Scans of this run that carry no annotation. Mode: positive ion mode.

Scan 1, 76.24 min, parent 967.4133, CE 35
m_z = [306.2652, 320.3087, 396.4529, 416.9895, 490.1602, 570.1845, 600.4211, 635.6369, 638.9116, 660.6356, 728.0049, 735.4152, 747.5911, 753.3170, 787.0065, 791.1563, 796.8109, 798.6236, 803.7261, 804.6298, 805.2620, 811.0433, 819.7792, 832.5780, 846.5543, 860.8663, 878.8076, 880.9771, 886.1595, 892.0609, 918.1098, 920.9418, 940.5295, 949.0899, 949.8760, 961.8438]
ab = [5, 6, 12, 15, 9, 25, 21, 20, 6, 12, 16, 15, 26, 7, 8, 13, 17, 31, 12, 28, 15, 46, 8, 60, 18, 49, 30, 13, 12, 15, 100, 11, 11, 18, 15, 27]

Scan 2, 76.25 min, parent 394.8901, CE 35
m_z = [146.9731, 154.9645, 164.9664, 189.2258, 191.0049, 194.1576, 222.2448, 241.2551, 275.1660, 278.9164, 281.2130, 286.7212, 299.1799, 301.3567, 304.7203, 305.3409, 307.2147, 310.3673, 331.6857, 335.1716, 336.1059, 337.1904, 348.2852, 349.2199, 351.2302, 352.9968, 358.2609, 359.0918, 365.2641, 367.4110, 376.3272, 377.3375, 379.3608, 385.3888]
ab = [17, 2, 2, 2, 3, 2, 2, 4, 3, 3, 3, 3, 3, 4, 2, 4, 5, 2, 4, 4, 4, 7, 9, 6, 2, 2, 3, 3, 3, 4, 33, 100, 2, 3]

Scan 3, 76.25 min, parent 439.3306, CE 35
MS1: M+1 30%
m_z = [220.1190, 221.2404, 237.1997, 245.7452, 256.9724, 267.0635, 276.9758, 284.0386, 297.2175, 311.8226, 330.0356, 353.0204, 360.4026, 369.2828, 384.8490, 393.4331, 394.2155, 395.1812, 398.0782, 399.2074, 404.3344, 413.4496, 414.0667, 421.3926, 422.2647, 423.2961, 425.1686, 431.1979]
ab = [100, 66, 2, 2, 3, 3, 2, 4, 2, 5, 5, 4, 2, 3, 3, 3, 4, 2, 2, 2, 2, 3, 3, 12, 22, 2, 2, 5]

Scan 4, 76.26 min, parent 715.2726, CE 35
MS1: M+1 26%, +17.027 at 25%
m_z = [297.3716, 341.3648, 344.3160, 349.6595, 351.6934, 353.1873, 367.4172, 373.2285, 388.2650, 461.1271, 485.3620, 495.0898, 515.5815, 517.2751, 521.1434, 527.3764, 553.3890, 563.0432, 569.4502, 571.9752, 591.2675, 609.3094, 611.5333, 627.3230, 637.9413, 655.4053, 656.9792, 669.1181, 669.8338, 672.1916, 679.5524, 683.4294, 695.4534, 696.4981, 697.5623, 700.2266]
ab = [6, 12, 7, 9, 7, 21, 6, 6, 10, 9, 6, 12, 9, 11, 6, 11, 6, 10, 8, 12, 8, 10, 6, 11, 7, 6, 13, 13, 16, 19, 8, 20, 6, 100, 38, 7]

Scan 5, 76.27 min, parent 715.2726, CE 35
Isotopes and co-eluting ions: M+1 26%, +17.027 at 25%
m_z = [237.1386, 254.9915, 311.1620, 359.3090, 399.1135, 429.2850, 463.2455, 487.8389, 490.3000, 493.4728, 531.5786, 535.5507, 539.8728, 542.5302, 545.4150, 575.4857, 582.3029, 585.5402, 599.4504, 617.5834, 634.9359, 635.8137, 642.6638, 643.6334, 645.4737, 657.4451, 659.2418, 670.6908, 672.5537, 680.1778, 683.4381, 693.1558, 697.4882, 698.3218, 699.2363, 701.1540]
ab = [12, 12, 10, 7, 10, 12, 100, 7, 10, 23, 7, 7, 7, 20, 7, 8, 8, 21, 13, 16, 9, 8, 7, 9, 7, 12, 9, 9, 7, 7, 7, 11, 61, 44, 18, 16]

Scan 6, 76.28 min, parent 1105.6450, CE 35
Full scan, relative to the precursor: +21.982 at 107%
m_z = [393.1369, 435.4227, 455.3314, 476.2821, 502.0544, 609.7150, 613.3837, 647.5914, 674.7086, 681.7194, 690.6623, 735.3511, 737.2781, 780.8735, 794.2496, 814.7239, 891.6477, 894.8960, 901.5223, 911.0312, 942.5792, 943.7004, 975.4263, 976.6050, 1020.7217, 1059.2092, 1061.7178, 1079.1918]
ab = [26, 100, 21, 67, 23, 21, 27, 34, 25, 39, 14, 27, 8, 16, 16, 27, 12, 53, 51, 30, 36, 13, 30, 55, 14, 22, 26, 24]

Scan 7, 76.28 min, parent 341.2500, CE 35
m_z = [109.0985, 121.0332, 135.0602, 149.1114, 161.0912, 217.0551, 231.0774, 245.1220, 247.2956, 299.1311, 305.2200, 323.2202]
ab = [2, 3, 5, 2, 2, 2, 2, 2, 4, 2, 2, 100]

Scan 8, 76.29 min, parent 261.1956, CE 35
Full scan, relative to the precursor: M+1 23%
m_z = [78.9420, 100.0370, 122.0280, 132.1076, 136.0148, 143.1147, 150.1441, 161.1029, 166.1760, 175.9743, 177.1295, 182.9074, 195.1029, 202.1158, 203.0980, 204.2482, 205.1419, 206.1105, 212.9622, 214.8683, 216.1127, 218.0286, 220.1803, 221.1040, 226.0048, 228.2358, 230.2558, 232.0609, 234.1605, 235.2038, 237.0912, 241.1815, 242.2877, 244.2407, 245.2962, 247.2136]
ab = [4, 7, 5, 6, 9, 5, 5, 6, 5, 4, 4, 6, 7, 19, 59, 14, 7, 10, 4, 4, 22, 7, 25, 49, 16, 4, 10, 9, 9, 9, 5, 49, 5, 100, 22, 22]

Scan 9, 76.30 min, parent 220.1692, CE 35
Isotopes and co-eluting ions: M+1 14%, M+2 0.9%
m_z = [105.0079, 106.0117, 121.9885, 122.9990]
ab = [23, 12, 100, 53]

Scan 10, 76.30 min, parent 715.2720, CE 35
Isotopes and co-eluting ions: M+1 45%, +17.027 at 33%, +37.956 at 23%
m_z = [273.3094, 342.4153, 353.3909, 369.3889, 395.3701, 441.1088, 450.2547, 455.4535, 472.5332, 474.4315, 485.2839, 509.4786, 526.5456, 559.5642, 563.8926, 569.3605, 574.9813, 577.3835, 585.3748, 625.0323, 651.8522, 655.4440, 657.5945, 658.4124, 666.1614, 669.4495, 671.5341, 675.5723, 678.4395, 679.8013, 687.4656, 689.5693, 696.5953, 697.5223, 698.5503, 699.8189]
ab = [17, 19, 14, 17, 28, 15, 14, 32, 22, 24, 20, 17, 14, 17, 33, 15, 26, 30, 25, 17, 14, 47, 30, 14, 15, 52, 26, 14, 17, 14, 30, 26, 61, 100, 55, 28]

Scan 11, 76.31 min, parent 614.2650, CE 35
m_z = [193.0299, 310.6952, 347.3925, 365.3546, 383.4496, 389.3848, 393.8995, 395.2119, 414.8089, 441.0033, 449.1188, 451.9976, 454.9962, 471.2939, 478.0804, 481.0571, 482.4571, 485.0617, 494.7424, 498.3752, 499.4869, 502.4048, 515.4639, 526.8552, 535.0187, 539.3706, 574.7345, 577.2933, 578.5197, 579.3820, 581.3909, 582.5048, 595.4643, 596.4333, 604.6791, 608.2906]
ab = [8, 16, 11, 12, 9, 14, 14, 14, 11, 31, 11, 10, 16, 10, 11, 9, 10, 10, 12, 10, 11, 16, 11, 16, 14, 22, 11, 11, 9, 11, 11, 20, 100, 68, 19, 9]

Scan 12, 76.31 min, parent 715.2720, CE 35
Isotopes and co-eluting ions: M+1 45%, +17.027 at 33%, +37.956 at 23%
m_z = [245.8912, 318.8279, 361.4020, 367.4451, 394.9681, 396.2138, 413.1284, 441.5406, 446.2936, 463.1416, 472.5668, 525.5294, 560.1475, 564.5753, 565.6041, 576.1666, 607.9171, 614.6337, 617.6216, 618.4923, 619.3718, 625.3051, 638.2148, 646.8978, 653.3860, 661.9517, 669.8243, 671.9702, 679.3676, 680.4384, 688.0917, 697.5692, 698.7596, 700.7274, 701.6026, 703.7718]
ab = [10, 11, 10, 8, 10, 8, 10, 15, 7, 76, 14, 7, 11, 11, 9, 10, 19, 13, 14, 6, 11, 12, 13, 10, 7, 6, 16, 9, 14, 7, 16, 100, 21, 16, 15, 7]

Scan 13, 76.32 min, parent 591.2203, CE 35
m_z = [174.1325, 174.8861, 189.1530, 201.1884, 203.0613, 205.0659, 247.0960, 263.1226, 295.2141, 304.3112, 305.3294, 327.2817, 329.1555, 334.3057, 347.9054, 349.2134, 372.1096, 387.2621, 391.1872, 393.1964, 456.2491, 462.9863, 477.5490, 486.7050, 493.2603, 498.0348, 518.1880, 527.3842, 530.7202, 545.2717, 554.3376, 555.4949, 560.1207, 567.3270, 572.6613, 573.3933]
ab = [4, 8, 7, 5, 20, 22, 100, 3, 15, 9, 4, 53, 4, 4, 6, 4, 5, 4, 8, 6, 3, 4, 5, 6, 6, 6, 4, 3, 3, 6, 5, 3, 7, 4, 21, 39]

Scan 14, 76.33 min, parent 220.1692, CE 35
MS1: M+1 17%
m_z = [104.9975, 105.9978, 121.9848, 122.9560]
ab = [31, 19, 100, 82]

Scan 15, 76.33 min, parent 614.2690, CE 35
m_z = [208.9773, 279.0744, 303.3089, 339.0783, 349.0435, 353.3665, 367.2281, 383.2330, 395.4458, 399.1308, 413.3185, 441.0437, 449.8451, 455.3510, 465.6904, 483.2592, 500.5875, 501.6034, 509.4236, 525.2934, 539.3494, 541.4807, 542.2303, 547.1559, 553.1381, 555.5424, 569.6006, 570.2547, 576.9753, 577.6143, 581.4476, 585.1710, 595.3522, 596.3564, 597.2845, 604.5140]
ab = [12, 13, 12, 15, 18, 17, 26, 22, 15, 21, 11, 13, 13, 13, 17, 12, 17, 13, 12, 14, 16, 21, 11, 14, 16, 18, 22, 23, 13, 18, 33, 17, 100, 96, 26, 12]

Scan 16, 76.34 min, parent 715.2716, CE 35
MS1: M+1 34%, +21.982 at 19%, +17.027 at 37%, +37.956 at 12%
m_z = [279.2312, 322.3556, 350.3006, 391.4126, 399.2634, 432.8979, 449.5059, 463.2239, 492.7026, 504.4064, 510.4280, 531.3995, 532.9650, 553.6006, 554.6051, 571.5828, 581.2303, 582.8543, 596.3149, 617.4141, 618.8038, 639.4362, 643.8088, 648.1102, 651.5168, 655.5205, 657.6191, 669.2828, 670.1425, 671.8917, 678.7266, 679.6568, 680.3430, 697.4665, 698.4675, 706.6201]
ab = [13, 19, 11, 17, 12, 10, 10, 100, 9, 17, 9, 13, 9, 10, 17, 13, 17, 45, 23, 22, 10, 18, 23, 19, 17, 14, 9, 40, 46, 23, 20, 27, 9, 76, 59, 13]

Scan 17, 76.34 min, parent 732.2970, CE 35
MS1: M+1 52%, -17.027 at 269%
m_z = [323.9581, 334.1045, 343.3948, 349.1989, 425.5027, 427.4188, 453.3451, 457.3062, 467.4464, 499.7518, 501.4955, 507.6660, 545.6168, 569.4412, 570.3316, 581.5522, 590.8828, 596.3022, 597.4703, 598.5772, 614.3643, 632.6471, 633.5411, 640.2971, 642.4368, 643.7128, 658.7208, 662.5679, 685.8891, 686.8713, 687.7349, 690.4546, 695.4933, 713.3255, 714.4520, 723.1406]
ab = [17, 16, 12, 18, 33, 16, 9, 12, 8, 12, 14, 10, 10, 17, 12, 22, 12, 13, 19, 34, 8, 26, 14, 13, 28, 8, 9, 22, 19, 24, 22, 10, 8, 100, 45, 34]

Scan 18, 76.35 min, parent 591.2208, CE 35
m_z = [174.9308, 189.0552, 190.0679, 200.9692, 203.1060, 205.1166, 228.9622, 247.0755, 295.1910, 304.2421, 325.2178, 327.2497, 363.0574, 370.7698, 372.0095, 389.6865, 392.2759, 423.3459, 424.2725, 449.2847, 487.1173, 497.3603, 526.2402, 528.7355, 530.4279, 533.4541, 543.0405, 546.7827, 547.5201, 555.3470, 561.2717, 568.3586, 572.3552, 573.2548, 581.6911, 583.1071]
ab = [4, 15, 4, 3, 23, 20, 3, 100, 18, 3, 4, 53, 3, 4, 5, 4, 3, 3, 4, 4, 4, 3, 5, 4, 4, 6, 7, 3, 3, 7, 5, 9, 11, 28, 8, 6]

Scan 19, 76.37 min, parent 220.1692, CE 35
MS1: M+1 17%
m_z = [104.9938, 106.0658, 122.0186, 123.0122]
ab = [26, 12, 100, 48]

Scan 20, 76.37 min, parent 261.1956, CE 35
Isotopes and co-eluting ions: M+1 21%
m_z = [107.0917, 121.0120, 123.0128, 135.0718, 141.0627, 145.1385, 147.0848, 149.1061, 151.0369, 157.1333, 158.9375, 159.9537, 161.1245, 172.0928, 173.1728, 177.1131, 179.0599, 187.1724, 189.0915, 191.0908, 197.0781, 200.9470, 203.0698, 205.1919, 215.0975, 217.0574, 217.8852, 219.2719, 220.1240, 225.2474, 233.1501, 234.8822, 243.1304, 246.0566, 252.0876, 252.7650]
ab = [7, 3, 8, 11, 3, 4, 16, 14, 7, 7, 7, 4, 10, 3, 16, 7, 6, 13, 8, 4, 4, 15, 12, 13, 19, 22, 4, 23, 22, 13, 40, 7, 100, 12, 17, 7]

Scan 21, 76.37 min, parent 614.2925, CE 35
m_z = [303.1287, 328.1484, 336.1271, 350.2941, 371.3043, 386.4081, 391.9065, 395.3345, 400.1011, 420.2941, 439.2733, 443.4744, 470.3589, 474.3715, 478.4379, 484.2608, 485.4496, 501.2432, 511.2374, 521.3429, 527.9479, 535.6948, 537.4337, 539.3800, 542.0947, 554.7403, 557.6109, 567.6730, 569.4899, 581.2834, 582.3848, 583.3789, 595.6426, 596.3672, 596.9913, 604.3499]
ab = [16, 12, 8, 9, 12, 12, 16, 14, 9, 8, 11, 9, 10, 9, 30, 8, 9, 9, 8, 25, 16, 9, 8, 19, 9, 12, 10, 11, 21, 16, 9, 9, 100, 61, 13, 13]

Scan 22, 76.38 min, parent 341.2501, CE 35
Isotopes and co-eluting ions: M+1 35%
m_z = [121.0746, 135.0351, 149.1491, 217.0622, 247.2315, 305.3785, 323.2395]
ab = [3, 4, 2, 2, 4, 2, 100]

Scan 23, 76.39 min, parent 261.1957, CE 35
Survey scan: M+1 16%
m_z = [92.9337, 119.1484, 123.1526, 130.9234, 133.0284, 135.0308, 144.8697, 146.9912, 149.1696, 159.0986, 161.0245, 163.0786, 173.1878, 175.1739, 177.1251, 183.2089, 186.9895, 189.2021, 191.0890, 200.9849, 203.0146, 205.0808, 206.0633, 215.1141, 217.0991, 219.0879, 220.0179, 225.0995, 226.1554, 230.9367, 233.2549, 234.2742, 241.2631, 242.9771, 243.9370, 246.1717]
ab = [4, 7, 9, 6, 6, 11, 6, 12, 3, 8, 6, 10, 19, 4, 21, 8, 12, 6, 6, 18, 11, 20, 7, 21, 30, 13, 13, 11, 7, 3, 26, 6, 5, 100, 5, 7]

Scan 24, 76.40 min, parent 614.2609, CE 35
m_z = [262.7628, 285.0434, 310.9510, 319.2817, 343.8143, 382.9664, 385.3065, 396.9908, 399.2622, 405.3702, 439.3313, 456.3661, 471.3649, 479.3428, 484.7611, 495.8641, 510.2251, 515.4119, 521.4250, 533.1617, 539.7176, 541.4173, 553.5923, 554.5587, 555.4866, 567.9988, 577.3809, 581.4465, 589.3569, 590.9799, 595.3619, 596.3406, 597.0438, 600.0769, 601.4144, 605.3010]
ab = [6, 7, 6, 7, 6, 11, 7, 13, 7, 7, 7, 6, 21, 7, 7, 8, 8, 6, 9, 8, 12, 14, 12, 6, 12, 13, 6, 22, 15, 9, 100, 54, 6, 8, 17, 9]

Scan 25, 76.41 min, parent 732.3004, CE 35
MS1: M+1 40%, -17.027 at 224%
m_z = [240.2721, 358.3481, 408.1841, 410.3193, 463.2819, 486.4756, 505.3767, 541.3683, 545.5108, 556.2909, 559.5192, 560.3730, 570.3063, 576.2330, 584.2646, 598.4861, 600.0765, 602.4085, 603.4992, 613.4205, 619.4821, 631.6744, 639.8148, 661.0743, 663.4349, 671.7299, 673.3985, 685.4820, 686.5201, 688.0281, 696.1801, 708.6154, 709.2604, 713.2265, 714.4089, 715.4721]
ab = [23, 9, 10, 13, 27, 9, 10, 12, 12, 10, 23, 18, 16, 10, 10, 27, 17, 10, 30, 8, 8, 9, 8, 10, 10, 13, 8, 13, 12, 10, 11, 15, 8, 28, 100, 34]

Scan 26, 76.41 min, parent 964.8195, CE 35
m_z = [299.3558, 367.1133, 371.1868, 419.0945, 457.5426, 491.2040, 539.8640, 550.2829, 557.3525, 577.4663, 589.8271, 597.5861, 622.5595, 668.6205, 694.7768, 696.4576, 702.3975, 786.2989, 802.2546, 818.2036, 818.8284, 830.7590, 843.6923, 874.3053, 896.6092, 903.9166, 911.4827, 916.9658, 918.3901, 920.2803, 928.1711, 930.6621, 931.7635, 941.4224, 946.5335, 947.4202]
ab = [11, 20, 23, 7, 20, 11, 20, 12, 23, 6, 7, 14, 9, 16, 12, 13, 4, 19, 9, 5, 5, 12, 22, 16, 26, 8, 12, 12, 7, 8, 32, 10, 12, 66, 44, 100]

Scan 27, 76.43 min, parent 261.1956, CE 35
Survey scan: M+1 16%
m_z = [108.9734, 123.0694, 131.0843, 139.1854, 143.9106, 145.1547, 147.0809, 149.1968, 159.0165, 161.0601, 173.1126, 177.1072, 178.1197, 181.2117, 187.1991, 188.9689, 193.1068, 199.1863, 202.0482, 203.1364, 205.0126, 205.9536, 215.0801, 217.0986, 219.2415, 220.0148, 221.0932, 225.2322, 231.1572, 232.1800, 233.1120, 234.0548, 243.1745, 244.0950, 245.7711, 252.0855]
ab = [5, 4, 6, 5, 6, 5, 7, 8, 4, 16, 11, 11, 3, 10, 6, 6, 6, 4, 10, 6, 7, 9, 14, 19, 14, 20, 4, 21, 15, 8, 34, 4, 100, 3, 8, 14]

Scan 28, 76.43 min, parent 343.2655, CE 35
m_z = [307.2247, 324.2586, 325.2931]
ab = [4, 8, 100]

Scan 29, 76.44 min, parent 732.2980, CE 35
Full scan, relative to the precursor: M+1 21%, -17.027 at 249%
m_z = [305.1627, 327.0445, 351.0850, 407.7031, 441.4065, 443.3624, 457.8242, 467.2825, 479.7115, 495.7864, 505.4689, 518.4602, 534.1346, 542.4139, 544.7231, 562.4950, 569.8196, 585.9240, 590.7507, 612.2540, 613.4278, 617.2688, 618.1018, 631.6442, 632.2513, 647.7672, 651.2957, 669.6252, 670.3229, 675.5425, 678.1950, 685.3704, 695.0806, 700.9470, 713.4725, 714.5004]
ab = [13, 22, 11, 34, 10, 13, 11, 19, 13, 15, 21, 8, 19, 18, 8, 9, 35, 32, 21, 16, 33, 23, 8, 9, 8, 13, 8, 11, 14, 9, 9, 22, 13, 13, 42, 100]

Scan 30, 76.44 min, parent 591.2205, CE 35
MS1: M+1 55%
m_z = [175.1040, 189.1327, 190.1172, 203.2158, 205.1766, 228.9317, 247.1337, 295.2341, 304.9163, 309.3270, 322.2471, 327.1414, 332.1115, 363.3568, 391.1403, 395.3423, 401.1649, 407.3656, 419.2508, 421.1543, 435.2899, 438.0432, 456.4301, 460.8115, 477.0999, 492.9852, 516.2033, 531.0247, 532.4571, 547.2665, 559.6525, 562.2549, 570.8737, 572.6996, 573.5686, 581.3569]
ab = [10, 8, 6, 21, 13, 6, 100, 11, 9, 5, 7, 64, 5, 5, 4, 4, 7, 9, 9, 5, 6, 5, 6, 5, 7, 5, 5, 9, 7, 8, 4, 8, 6, 61, 18, 6]

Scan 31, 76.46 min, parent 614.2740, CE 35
m_z = [235.1166, 251.2881, 286.7710, 299.2904, 319.2408, 328.1996, 344.9867, 353.2049, 381.9442, 395.3820, 403.2466, 417.1965, 453.5408, 470.2952, 471.3238, 477.3821, 496.4222, 503.6796, 515.5590, 521.0870, 525.4760, 526.4536, 527.6580, 540.9638, 553.0309, 567.7677, 568.5737, 569.4991, 571.6035, 577.3208, 578.2267, 582.3688, 583.6917, 595.5049, 596.4097, 605.8246]
ab = [8, 7, 9, 18, 7, 8, 8, 9, 9, 12, 8, 11, 8, 8, 7, 18, 9, 27, 14, 25, 11, 12, 8, 17, 11, 14, 21, 18, 10, 15, 18, 19, 8, 100, 58, 7]

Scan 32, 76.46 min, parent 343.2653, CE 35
m_z = [307.3164, 325.2255]
ab = [4, 100]

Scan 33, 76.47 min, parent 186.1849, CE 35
m_z = [71.0446, 74.0700, 88.0795, 116.0271, 144.0665]
ab = [4, 3, 9, 100, 5]

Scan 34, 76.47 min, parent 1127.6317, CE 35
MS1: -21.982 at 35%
m_z = [649.0702, 797.0992, 869.1515, 871.6478, 934.3217, 948.1342, 961.8008, 969.3928, 980.8912, 1005.6514, 1043.7725, 1055.2991, 1081.9297, 1094.0170, 1109.1074, 1109.7861]
ab = [35, 26, 31, 47, 42, 32, 13, 34, 100, 51, 50, 16, 38, 36, 49, 29]

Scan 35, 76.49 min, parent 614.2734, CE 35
m_z = [287.2138, 321.8904, 332.2209, 333.1613, 349.3669, 358.1800, 395.3258, 397.4748, 399.4030, 413.1837, 415.1277, 436.0693, 443.2364, 463.2159, 470.1385, 471.1380, 475.3187, 480.4609, 483.3209, 499.8644, 501.0456, 525.8528, 533.5406, 540.3491, 542.4260, 553.3033, 554.9909, 569.3427, 570.4498, 581.3168, 582.4493, 583.5950, 590.0038, 595.3956, 596.2928, 598.4832]
ab = [21, 18, 18, 14, 16, 14, 15, 26, 16, 18, 15, 19, 16, 26, 28, 20, 26, 18, 31, 28, 15, 27, 46, 42, 23, 19, 42, 26, 20, 28, 34, 30, 21, 100, 91, 23]

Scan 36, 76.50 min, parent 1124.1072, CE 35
m_z = [395.3517, 470.3265, 566.3925, 573.9971, 617.3676, 705.0058, 785.9279, 788.7730, 791.2543, 829.4240, 831.4847, 879.3091, 881.1171, 923.5305, 925.8087, 929.4125, 937.8275, 941.9446, 970.6146, 973.5588, 989.3367, 992.0215, 1024.6595, 1039.0513, 1047.7135, 1079.8635, 1105.3879]
ab = [8, 33, 15, 18, 53, 50, 24, 24, 30, 19, 23, 34, 21, 27, 18, 32, 25, 21, 89, 8, 11, 50, 20, 29, 22, 100, 55]

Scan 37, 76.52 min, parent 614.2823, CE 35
m_z = [179.1100, 247.1985, 251.3043, 261.0408, 279.1271, 291.1813, 295.3091, 301.2513, 310.1345, 321.1337, 327.2311, 341.0774, 361.1613, 365.2327, 383.1665, 440.2136, 441.1423, 456.0077, 459.4305, 500.3301, 521.4142, 542.2473, 553.4109, 556.3309, 563.4825, 570.3922, 574.4899, 578.1839, 581.7089, 583.1496, 591.2720, 595.4304, 596.1887, 597.0062, 601.0303, 604.5348]
ab = [18, 24, 22, 18, 23, 21, 23, 20, 21, 22, 32, 22, 18, 41, 18, 34, 42, 18, 22, 18, 18, 24, 23, 47, 36, 27, 19, 44, 39, 26, 45, 100, 97, 27, 32, 44]

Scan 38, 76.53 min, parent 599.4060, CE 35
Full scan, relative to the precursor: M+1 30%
m_z = [187.1546, 189.0135, 221.1771, 259.1552, 281.2726, 285.0648, 291.3314, 293.2355, 305.3063, 315.2085, 343.2504, 347.3376, 349.2567, 371.3658, 391.4343, 401.2344, 409.3229, 415.3623, 417.3480, 419.4413, 420.2704, 489.4469, 493.3861, 507.3763, 508.6907, 516.7062, 525.4854, 532.2623, 534.9230, 540.5649, 553.4383, 555.3048, 560.8830, 563.5174, 580.5631, 581.4417]
ab = [4, 4, 18, 4, 5, 7, 6, 5, 3, 3, 6, 3, 3, 6, 3, 3, 3, 6, 3, 3, 3, 7, 6, 100, 3, 5, 5, 4, 3, 5, 6, 7, 5, 11, 13, 51]

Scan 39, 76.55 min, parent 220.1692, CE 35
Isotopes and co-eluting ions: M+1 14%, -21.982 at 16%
m_z = [104.9711, 121.9999]
ab = [26, 100]

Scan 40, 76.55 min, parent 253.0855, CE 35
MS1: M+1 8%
m_z = [98.8728, 105.0761, 107.0869, 123.0325, 128.9031, 133.1121, 141.0391, 151.0409, 151.9765, 155.0627, 167.1870, 169.0004, 174.9542, 176.9585, 179.0971, 185.0334, 193.1664, 195.1446, 197.2330, 199.1593, 207.0899, 211.2120, 212.1523, 216.7452, 224.2207, 225.1439, 226.0784, 234.1587, 235.1299, 238.0491, 238.9638, 249.8518, 251.2573]
ab = [3, 2, 2, 3, 8, 2, 3, 100, 5, 4, 7, 3, 14, 8, 7, 4, 4, 3, 8, 4, 5, 3, 6, 4, 3, 12, 2, 3, 25, 19, 3, 3, 2]

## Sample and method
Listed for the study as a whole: Petroselinum crispum, blank sample
Mass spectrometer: LTQ-FT (Thermo Fisher Scientific)
Sample: treatment: cultivation shelf grown; tissue: shoot; cultivar: Paramount; organism: Petroselinum crispum
Dataset: LC-MS analysis of parsley
